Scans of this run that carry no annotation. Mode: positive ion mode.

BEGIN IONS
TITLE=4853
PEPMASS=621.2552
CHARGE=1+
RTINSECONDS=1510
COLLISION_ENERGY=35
380.2417 2
398.1757 13
440.2255 7
458.3212 4
467.4208 3
468.2515 4
484.3237 9
559.3265 17
575.2701 3
576.3726 3
577.1620 16
585.2556 4
602.5502 15
603.2501 100
611.5225 2
END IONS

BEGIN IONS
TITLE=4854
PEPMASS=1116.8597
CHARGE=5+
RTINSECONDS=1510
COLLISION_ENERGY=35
1082.9001 60
1091.1136 19
1093.8126 19
1276.8778 21
1281.1648 47
1328.7714 28
1330.1500 42
1332.7849 43
1333.8231 35
1337.0748 19
1349.8204 34
1354.2382 100
1354.9817 70
1357.7041 20
1358.5780 20
1359.2861 32
1363.1979 19
1366.0891 54
1367.3602 53
1370.3423 35
1371.1453 38
1373.3418 19
END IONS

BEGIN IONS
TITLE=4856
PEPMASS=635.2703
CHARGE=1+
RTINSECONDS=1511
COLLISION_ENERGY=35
454.1843 4
470.2162 2
472.2493 11
473.2495 3
480.2308 4
498.1197 4
589.2110 13
590.3342 4
607.1801 20
608.2473 7
615.5121 2
617.2173 100
618.2650 30
END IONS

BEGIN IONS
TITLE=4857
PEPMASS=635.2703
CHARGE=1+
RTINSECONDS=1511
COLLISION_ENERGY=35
455.2496 3
471.2842 2
472.3987 5
473.3138 7
481.3821 2
499.2447 3
589.6268 2
590.2847 14
607.7154 7
608.3740 16
618.2375 100
END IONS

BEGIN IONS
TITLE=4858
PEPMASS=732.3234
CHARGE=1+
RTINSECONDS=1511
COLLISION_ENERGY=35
444.2166 100
714.1984 3
END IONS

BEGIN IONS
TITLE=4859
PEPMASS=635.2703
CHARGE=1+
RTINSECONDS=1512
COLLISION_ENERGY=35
456.3273 3
472.2139 3
473.2150 5
474.1877 8
482.2289 3
500.2242 6
591.2257 18
601.2338 3
608.5022 3
609.3456 22
619.1636 100
END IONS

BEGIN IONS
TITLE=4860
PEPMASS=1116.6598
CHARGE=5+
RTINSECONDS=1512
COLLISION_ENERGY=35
1082.3551 51
1083.0807 53
1087.2397 27
1093.0924 29
1098.3167 43
1280.6014 61
1325.8635 28
1329.7738 42
1331.9758 32
1333.0028 41
1333.8851 38
1353.6667 65
1354.3351 100
1355.0710 85
1357.9044 45
1358.7341 43
1366.2925 55
1367.1720 45
1369.5494 33
1370.2513 41
1370.9247 64
1372.7896 39
END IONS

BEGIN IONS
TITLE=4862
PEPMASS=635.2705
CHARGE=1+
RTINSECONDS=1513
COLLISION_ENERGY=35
454.2916 5
455.2596 2
472.1295 10
473.2563 3
480.2917 3
498.2246 2
589.2366 14
590.3301 4
605.2048 2
607.1550 21
608.3188 6
615.2056 2
617.1703 100
618.2213 29
END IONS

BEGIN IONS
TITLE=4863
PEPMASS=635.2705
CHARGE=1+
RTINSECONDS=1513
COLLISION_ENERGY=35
455.3461 3
472.2327 4
473.1987 10
481.2228 3
499.2777 3
589.5327 2
590.2344 13
607.4801 2
608.2831 25
618.2065 100
END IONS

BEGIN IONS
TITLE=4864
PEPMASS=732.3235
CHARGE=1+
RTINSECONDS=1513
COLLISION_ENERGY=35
444.2421 100
714.2801 2
END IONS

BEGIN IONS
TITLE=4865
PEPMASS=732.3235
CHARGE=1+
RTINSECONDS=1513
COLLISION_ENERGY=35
444.3066 100
445.2885 11
END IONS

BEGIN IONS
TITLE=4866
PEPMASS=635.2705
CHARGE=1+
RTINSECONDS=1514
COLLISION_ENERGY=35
456.3437 2
472.2415 3
473.2849 4
474.2237 7
500.1187 3
591.1843 14
608.5727 3
609.2292 21
619.2359 100
END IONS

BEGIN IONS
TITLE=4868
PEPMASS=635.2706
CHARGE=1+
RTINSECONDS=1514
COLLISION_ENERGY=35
454.2393 4
472.2429 7
480.1552 2
498.2133 2
589.1781 10
590.3091 3
605.1613 2
606.6516 3
607.3282 15
608.3536 5
615.1602 3
617.2101 100
618.2067 27
END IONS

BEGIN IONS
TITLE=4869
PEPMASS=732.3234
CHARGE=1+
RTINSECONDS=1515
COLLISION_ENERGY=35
444.2239 100
714.2878 2
END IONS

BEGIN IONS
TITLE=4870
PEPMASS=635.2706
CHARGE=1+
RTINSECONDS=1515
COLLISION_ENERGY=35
455.3609 3
472.2942 4
473.2130 8
481.2222 2
499.2145 3
589.3853 2
590.3089 14
607.4376 4
608.2321 20
618.1575 100
END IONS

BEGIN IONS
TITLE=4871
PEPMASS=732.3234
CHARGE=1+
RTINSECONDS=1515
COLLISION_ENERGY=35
444.1951 100
445.2231 59
714.2916 2
715.2975 3
END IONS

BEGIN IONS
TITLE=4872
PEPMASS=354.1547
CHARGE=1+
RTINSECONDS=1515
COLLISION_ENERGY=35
318.0125 3
336.0530 100
END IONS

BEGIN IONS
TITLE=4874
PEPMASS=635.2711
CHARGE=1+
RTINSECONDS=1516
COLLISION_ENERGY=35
454.3270 3
472.1367 10
473.2778 2
480.2283 3
498.2274 2
589.2678 11
590.2643 4
607.1406 17
608.3410 5
615.1843 2
617.2047 100
618.2227 24
END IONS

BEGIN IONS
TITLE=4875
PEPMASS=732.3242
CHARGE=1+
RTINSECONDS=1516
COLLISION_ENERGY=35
444.2463 100
714.3477 2
END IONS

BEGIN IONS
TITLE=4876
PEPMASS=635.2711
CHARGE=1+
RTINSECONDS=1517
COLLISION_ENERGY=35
455.2523 3
472.2078 4
473.2270 7
481.3630 2
499.2123 3
589.3701 2
590.2621 13
607.3586 3
608.2307 19
618.1566 100
END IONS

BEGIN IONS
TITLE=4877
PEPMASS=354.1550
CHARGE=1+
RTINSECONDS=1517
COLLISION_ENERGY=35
317.9948 2
336.0562 100
END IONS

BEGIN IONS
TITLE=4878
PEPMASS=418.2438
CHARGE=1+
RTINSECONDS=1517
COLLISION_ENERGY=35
382.1443 9
400.1219 100
END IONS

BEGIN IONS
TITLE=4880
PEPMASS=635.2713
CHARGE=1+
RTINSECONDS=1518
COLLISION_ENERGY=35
454.1882 3
472.1982 10
473.2238 2
480.1885 3
498.1360 3
589.2103 10
590.3140 3
599.1365 3
607.2372 13
608.3708 5
615.1750 3
617.2349 100
618.2129 25
END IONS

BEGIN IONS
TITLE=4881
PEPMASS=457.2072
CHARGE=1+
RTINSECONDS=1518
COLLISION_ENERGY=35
135.1530 4
191.1221 41
209.0611 100
421.2183 8
438.3032 8
438.9693 65
END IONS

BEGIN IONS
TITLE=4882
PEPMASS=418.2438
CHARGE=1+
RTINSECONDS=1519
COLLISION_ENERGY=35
382.1438 8
400.1961 100
END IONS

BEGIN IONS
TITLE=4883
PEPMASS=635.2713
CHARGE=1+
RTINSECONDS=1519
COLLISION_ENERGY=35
454.2878 2
455.2845 3
469.2300 2
472.2402 6
473.2588 12
481.2380 3
498.2441 2
499.1481 3
589.3238 2
590.3217 12
607.3989 6
608.3058 16
617.4277 22
618.2526 100
END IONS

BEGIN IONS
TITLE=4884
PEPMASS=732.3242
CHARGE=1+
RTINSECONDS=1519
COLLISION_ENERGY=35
444.2166 100
714.1726 5
END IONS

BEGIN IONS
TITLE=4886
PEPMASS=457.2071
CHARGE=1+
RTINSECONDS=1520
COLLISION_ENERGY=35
135.0936 3
191.1530 34
209.0829 100
420.9692 6
437.9938 2
438.9526 32
END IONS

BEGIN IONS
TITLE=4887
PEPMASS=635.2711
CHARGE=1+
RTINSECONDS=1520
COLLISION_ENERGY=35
398.2669 3
454.3250 4
468.1279 3
472.2142 15
480.2754 4
498.1146 4
589.2208 9
607.2704 12
617.1924 100
END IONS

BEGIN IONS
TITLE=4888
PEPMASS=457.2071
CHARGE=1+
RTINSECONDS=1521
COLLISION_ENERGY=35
173.1728 6
191.1769 18
192.0800 24
209.1010 33
210.1589 27
269.1468 4
293.2762 10
309.3069 3
311.1574 8
329.0180 5
348.1638 4
369.9147 5
396.2648 6
411.9607 10
414.2909 9
415.1994 4
421.8026 18
422.4172 5
430.3069 4
440.2831 100
446.3820 3
449.3074 21
END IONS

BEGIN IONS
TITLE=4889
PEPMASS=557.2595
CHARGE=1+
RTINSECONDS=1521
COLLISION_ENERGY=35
207.1800 4
233.1348 19
273.1826 4
291.0756 34
309.0867 12
394.2435 13
420.1793 73
444.2047 6
445.2609 4
473.0488 5
513.3552 3
521.1258 31
538.4978 15
539.2631 100
548.1100 7
END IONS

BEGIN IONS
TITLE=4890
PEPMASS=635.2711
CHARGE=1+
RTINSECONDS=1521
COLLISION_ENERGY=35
399.2653 3
454.1993 2
455.2726 5
469.1682 3
472.3937 10
473.2232 13
481.2666 3
499.1716 4
590.3337 10
607.6288 5
608.3269 11
617.5215 23
618.2139 100
END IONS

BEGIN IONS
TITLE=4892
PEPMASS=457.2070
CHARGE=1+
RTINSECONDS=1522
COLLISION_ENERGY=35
135.0295 4
173.1660 6
191.1039 37
209.0860 100
420.9465 7
438.8646 39
END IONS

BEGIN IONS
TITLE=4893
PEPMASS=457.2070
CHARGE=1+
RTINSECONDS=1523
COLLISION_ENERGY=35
173.0110 4
174.0325 6
191.1517 21
192.1974 25
209.0473 48
210.1526 36
311.2378 5
316.8966 4
402.1535 3
404.2771 3
412.2040 9
414.2998 7
422.0956 22
430.3888 4
439.5091 40
440.3048 100
441.1385 4
444.2598 3
445.3192 4
446.2261 3
448.4926 13
449.2166 19
END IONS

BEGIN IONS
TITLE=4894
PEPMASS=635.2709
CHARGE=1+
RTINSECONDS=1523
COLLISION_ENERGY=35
398.1339 3
454.1833 4
468.1837 3
472.2324 19
480.1239 4
498.0948 5
589.3182 8
607.2766 11
617.1976 100
END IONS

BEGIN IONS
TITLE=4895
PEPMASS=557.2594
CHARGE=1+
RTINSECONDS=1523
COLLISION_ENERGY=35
207.1649 3
225.0788 3
233.2367 17
255.2333 2
273.2017 3
291.2020 33
309.0018 11
394.2600 14
420.1938 71
444.1702 5
473.1290 3
513.3891 3
521.0640 34
538.4141 16
539.1796 100
547.8668 9
END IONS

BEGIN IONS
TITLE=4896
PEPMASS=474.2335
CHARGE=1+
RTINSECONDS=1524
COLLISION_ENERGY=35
191.0677 14
226.1092 2
281.0242 3
327.0254 3
336.9786 5
345.2736 2
351.0932 2
405.2915 4
406.1453 4
410.3676 3
420.2668 4
428.1521 2
429.2333 3
430.1942 4
438.1012 10
439.0113 8
446.2331 4
455.4953 18
456.1503 45
456.9009 100
465.0104 11
465.8123 7
END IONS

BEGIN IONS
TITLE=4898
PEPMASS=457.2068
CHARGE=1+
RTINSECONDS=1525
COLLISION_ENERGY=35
135.0732 4
173.1785 6
191.1270 41
209.0539 100
248.9900 7
420.9423 8
438.3222 14
438.9528 43
END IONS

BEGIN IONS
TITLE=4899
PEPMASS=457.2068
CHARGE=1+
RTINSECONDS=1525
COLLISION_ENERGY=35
191.1602 27
192.2090 18
209.0125 25
210.1841 22
213.2315 3
303.7390 4
310.9126 8
329.3171 6
359.6961 3
388.4551 3
394.2823 3
411.3396 4
412.2451 7
413.2103 2
414.2429 3
421.3229 5
422.3413 15
428.4208 3
429.8762 4
439.3036 42
440.1405 100
449.0665 12
END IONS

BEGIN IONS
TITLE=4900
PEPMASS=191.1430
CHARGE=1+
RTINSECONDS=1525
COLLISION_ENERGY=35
71.0563 5
85.0343 6
95.1115 4
97.0553 5
105.0767 4
107.0743 11
109.0587 27
121.0878 36
123.1476 9
131.1124 8
133.1660 11
135.0558 15
145.0910 3
147.0981 24
149.1823 14
163.1710 4
173.1476 100
END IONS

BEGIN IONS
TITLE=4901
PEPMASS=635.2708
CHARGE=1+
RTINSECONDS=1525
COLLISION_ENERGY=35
398.1545 3
454.3004 4
468.1910 3
472.3091 17
480.2151 3
498.2646 4
589.3198 8
607.2519 10
617.1834 100
END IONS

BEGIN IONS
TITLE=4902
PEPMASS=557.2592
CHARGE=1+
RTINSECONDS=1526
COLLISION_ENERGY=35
207.1675 3
225.0652 4
233.1545 15
273.1364 8
291.2691 30
309.1877 11
394.2023 12
420.1818 100
444.3170 11
445.3812 3
473.0801 6
513.3171 2
514.2647 3
520.6734 4
521.3032 27
538.5198 15
539.1690 84
543.1422 2
548.0577 7
END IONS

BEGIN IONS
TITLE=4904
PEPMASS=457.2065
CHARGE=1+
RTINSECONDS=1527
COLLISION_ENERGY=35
135.1040 4
173.1781 9
191.1605 59
209.0703 100
248.9557 26
385.1163 2
403.1964 4
420.4406 3
421.1035 12
437.4721 4
438.2591 24
438.9612 92
END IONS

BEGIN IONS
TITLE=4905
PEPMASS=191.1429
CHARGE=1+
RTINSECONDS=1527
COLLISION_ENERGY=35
71.0280 6
85.0065 7
95.0799 4
97.0946 5
105.1342 4
107.0509 10
109.0833 24
121.0520 37
123.1493 9
131.0498 9
133.1283 12
135.1681 17
147.0655 24
149.1177 14
163.1099 4
173.1212 100
END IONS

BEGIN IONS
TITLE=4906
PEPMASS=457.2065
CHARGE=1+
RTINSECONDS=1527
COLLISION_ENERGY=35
191.0782 15
192.2434 20
209.1737 10
210.1281 15
250.0035 3
310.6710 4
367.9802 3
396.1075 3
399.2433 2
412.3180 10
414.2198 4
418.3725 3
422.1533 19
425.9522 2
435.3979 4
440.0103 100
441.0872 3
441.8352 2
END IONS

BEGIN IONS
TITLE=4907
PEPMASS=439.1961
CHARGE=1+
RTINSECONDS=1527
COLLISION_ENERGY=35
187.1411 5
191.2011 10
195.1491 5
197.2333 11
209.2070 7
215.1841 43
233.1510 18
239.2002 11
241.2100 5
257.2130 28
263.2975 6
275.1016 11
281.1907 29
291.1202 6
299.1706 23
317.1603 5
359.3147 5
377.1604 7
385.1317 33
403.1379 66
420.3936 8
421.0994 100
END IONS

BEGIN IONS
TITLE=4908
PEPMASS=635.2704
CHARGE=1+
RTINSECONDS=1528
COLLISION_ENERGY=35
398.2350 2
454.2113 3
468.1729 3
472.2742 12
480.1915 3
498.2880 5
589.2324 9
607.1355 15
617.1898 100
END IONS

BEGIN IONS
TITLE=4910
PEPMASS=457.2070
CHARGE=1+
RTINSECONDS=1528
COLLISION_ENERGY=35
173.2056 5
191.1318 44
209.0736 45
248.9155 27
403.2451 5
420.3002 3
421.0680 10
437.3169 3
438.7271 100
END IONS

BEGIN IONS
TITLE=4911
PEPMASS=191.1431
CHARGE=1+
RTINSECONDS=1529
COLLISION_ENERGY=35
71.0535 5
85.1010 7
94.9938 3
105.1008 4
107.0817 10
109.0419 26
121.0809 39
123.0499 8
131.0386 8
133.1349 12
135.0086 16
145.1699 3
147.1015 23
149.1374 14
163.1349 4
173.1753 100
END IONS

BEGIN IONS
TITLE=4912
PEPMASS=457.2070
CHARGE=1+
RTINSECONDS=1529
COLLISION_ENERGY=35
174.1052 3
191.1540 17
201.2318 3
210.2060 6
311.2373 9
358.3199 2
387.7508 2
389.7412 3
393.4649 3
412.2873 4
414.3071 7
421.6822 3
422.3148 8
430.3442 4
434.9486 2
439.1513 22
440.1136 100
441.7929 3
448.8240 6
END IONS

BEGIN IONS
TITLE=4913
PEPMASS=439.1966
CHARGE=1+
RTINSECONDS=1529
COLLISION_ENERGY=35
159.0758 4
187.1080 5
191.0637 7
195.1748 4
197.1970 11
209.1836 5
215.1127 42
221.1342 6
233.1323 16
239.1718 11
241.2149 5
245.2610 4
257.1242 32
263.1453 5
275.1181 11
281.2378 26
291.0397 5
299.2223 23
377.1232 7
385.0796 31
403.0883 68
420.9735 100
END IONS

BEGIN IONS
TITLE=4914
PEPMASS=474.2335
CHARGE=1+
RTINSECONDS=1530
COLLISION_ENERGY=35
191.1362 55
208.0245 13
281.2514 15
327.2816 24
333.1006 23
335.1641 16
351.1495 19
392.3479 12
405.4146 22
412.4171 18
420.1480 16
420.9359 22
429.0373 14
430.3663 41
438.0627 100
438.9978 58
450.9141 15
454.8745 20
455.7100 79
458.0739 14
465.1362 51
465.9783 30
END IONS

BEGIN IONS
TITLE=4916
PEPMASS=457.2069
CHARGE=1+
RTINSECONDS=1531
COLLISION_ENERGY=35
191.0884 39
209.1060 41
248.9511 25
403.2031 4
421.0509 11
436.8626 3
438.7159 100
END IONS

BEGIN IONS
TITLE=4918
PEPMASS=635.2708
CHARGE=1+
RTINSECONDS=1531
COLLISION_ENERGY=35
454.2784 3
472.1660 8
479.7847 2
480.4160 4
498.1838 7
589.2466 8
607.1562 15
617.1337 100
END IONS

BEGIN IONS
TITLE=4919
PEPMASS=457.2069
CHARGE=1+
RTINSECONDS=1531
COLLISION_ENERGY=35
191.1265 17
192.1396 11
209.2306 14
210.0900 17
278.8477 4
293.2458 5
311.1633 8
335.3114 3
336.2220 3
404.1967 3
412.1184 4
414.3625 5
422.1512 11
426.1188 2
430.6942 4
435.9091 3
438.4865 2
439.4384 14
440.2549 100
449.0111 7
449.7846 4
452.3622 3
END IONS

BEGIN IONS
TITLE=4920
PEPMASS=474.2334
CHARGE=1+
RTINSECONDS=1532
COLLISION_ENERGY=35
191.1263 10
209.1146 2
308.9667 2
327.1651 4
345.1912 3
351.2809 3
393.0603 4
405.4695 5
428.2709 2
430.2459 10
438.0529 12
438.9071 7
442.1754 3
455.5503 15
456.4615 100
457.7361 3
464.9829 6
465.8354 3
END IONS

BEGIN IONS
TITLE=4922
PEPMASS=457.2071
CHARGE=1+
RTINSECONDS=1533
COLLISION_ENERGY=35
135.1083 3
173.2195 6
191.1053 51
209.0796 76
248.9282 22
403.2564 4
420.3720 4
421.1094 9
437.6548 11
438.8296 100
END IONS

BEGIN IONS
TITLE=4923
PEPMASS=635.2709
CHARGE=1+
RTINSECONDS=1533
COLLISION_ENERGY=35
454.2676 2
472.1980 7
480.2108 6
498.1438 8
589.2059 7
607.2747 15
617.1907 100
END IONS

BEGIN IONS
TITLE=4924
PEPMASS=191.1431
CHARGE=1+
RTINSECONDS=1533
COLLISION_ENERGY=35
71.0318 5
85.0789 6
95.0307 4
97.0523 5
105.1100 4
109.0264 28
121.1050 34
131.0935 8
133.1105 11
135.0256 18
145.1681 3
147.1468 23
149.0913 14
163.1727 5
173.1595 100
END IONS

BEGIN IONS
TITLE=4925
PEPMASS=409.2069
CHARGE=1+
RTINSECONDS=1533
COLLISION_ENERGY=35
248.9620 4
260.7762 2
261.9336 7
327.3890 4
334.8870 6
340.3030 3
341.2283 7
347.3418 2
352.2104 19
353.0159 100
363.1604 4
365.4118 7
373.0421 4
381.2824 3
391.1970 28
399.9998 11
400.8385 3
END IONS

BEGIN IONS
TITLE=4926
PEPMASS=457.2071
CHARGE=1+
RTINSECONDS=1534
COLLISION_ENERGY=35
191.1718 5
192.1926 10
209.0898 6
210.0160 5
293.1576 5
311.3304 6
335.1078 3
383.9408 3
404.2180 2
412.1959 4
422.2561 11
440.1255 100
448.8703 6
END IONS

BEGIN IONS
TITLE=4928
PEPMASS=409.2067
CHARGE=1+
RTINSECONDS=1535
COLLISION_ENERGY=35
261.0988 3
335.1091 6
352.8215 100
390.3271 6
391.1619 3
392.1821 3
END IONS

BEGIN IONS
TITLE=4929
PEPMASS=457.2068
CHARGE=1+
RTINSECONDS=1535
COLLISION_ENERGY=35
135.1159 4
173.1095 7
191.1474 42
209.1687 71
213.0198 2
317.0807 4
395.2057 3
403.1932 6
413.3793 2
420.5121 2
421.1511 16
434.3179 2
438.3233 12
439.1068 100
448.0793 8
END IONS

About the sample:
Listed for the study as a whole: Physcomitrium patens, blank sample
Mass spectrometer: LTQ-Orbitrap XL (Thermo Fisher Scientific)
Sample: organism: Physcomitrium patens; tissue: gametophore; strain: Gransden; treatment: 34S treatment
Study: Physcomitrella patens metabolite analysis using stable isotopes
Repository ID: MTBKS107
